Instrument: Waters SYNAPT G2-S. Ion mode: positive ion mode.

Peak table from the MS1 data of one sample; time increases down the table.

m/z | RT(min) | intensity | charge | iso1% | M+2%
152.083 | 10.63 | 3.2e2 | - | - | -
373.222 | 10.63 | 3.0e2 | - | - | -
171.063 | 10.63 | 2.8e2 | - | - | -
262.180 | 10.63 | 2.6e2 | - | - | -
381.111 | 10.63 | 2.5e2 | - | - | -
206.129 | 10.63 | 2.5e2 | - | - | -
243.085 | 10.63 | 2.3e2 | - | - | -
718.838 | 10.71 | 4.6e2 | - | - | -
640.820 | 10.71 | 3.1e2 | - | - | -
181.095 | 10.71 | 3.0e2 | - | - | -
312.258 | 10.71 | 2.2e2 | - | - | -
231.084 | 10.71 | 1.7e2 | - | - | -
137.108 | 10.77 | 7.9e2 | - | - | -
124.076 | 10.77 | 2.8e2 | - | - | -
299.183 | 10.77 | 2.7e2 | - | - | -
399.306 | 10.77 | 2.6e2 | - | - | -
235.128 | 10.77 | 2.6e2 | - | - | -
561.361 | 10.77 | 2.5e2 | - | - | -
275.163 | 10.77 | 2.1e2 | - | - | -
219.110 | 10.77 | 2.1e2 | - | - | -
162.128 | 10.77 | 1.7e2 | - | - | -
213.147 | 10.84 | 1.2e3 | - | - | -
343.172 | 10.84 | 4.0e2 | - | - | -
182.191 | 10.84 | 3.2e2 | - | - | -
336.128 | 10.84 | 3.2e2 | - | - | -
828.814 | 10.84 | 2.7e2 | - | - | -
156.079 | 10.84 | 2.2e2 | - | - | -
220.206 | 10.84 | 1.9e2 | - | - | -
132.076 | 10.84 | 1.9e2 | - | - | -
301.141 | 10.90 | 1.1e3 | 1 | 21 | -
135.004 | 10.90 | 1.0e3 | - | - | -
157.084 | 10.90 | 6.0e2 | - | - | -
216.130 | 10.90 | 4.7e2 | - | - | -
488.872 | 10.90 | 4.6e2 | - | - | -
227.126 | 10.90 | 4.2e2 | - | - | -
221.163 | 10.90 | 4.2e2 | - | - | -
261.146 | 10.90 | 4.1e2 | - | - | -
127.087 | 10.90 | 2.5e2 | - | - | -
338.111 | 10.90 | 2.2e2 | - | - | -
284.912 | 10.90 | 2.1e2 | - | - | -
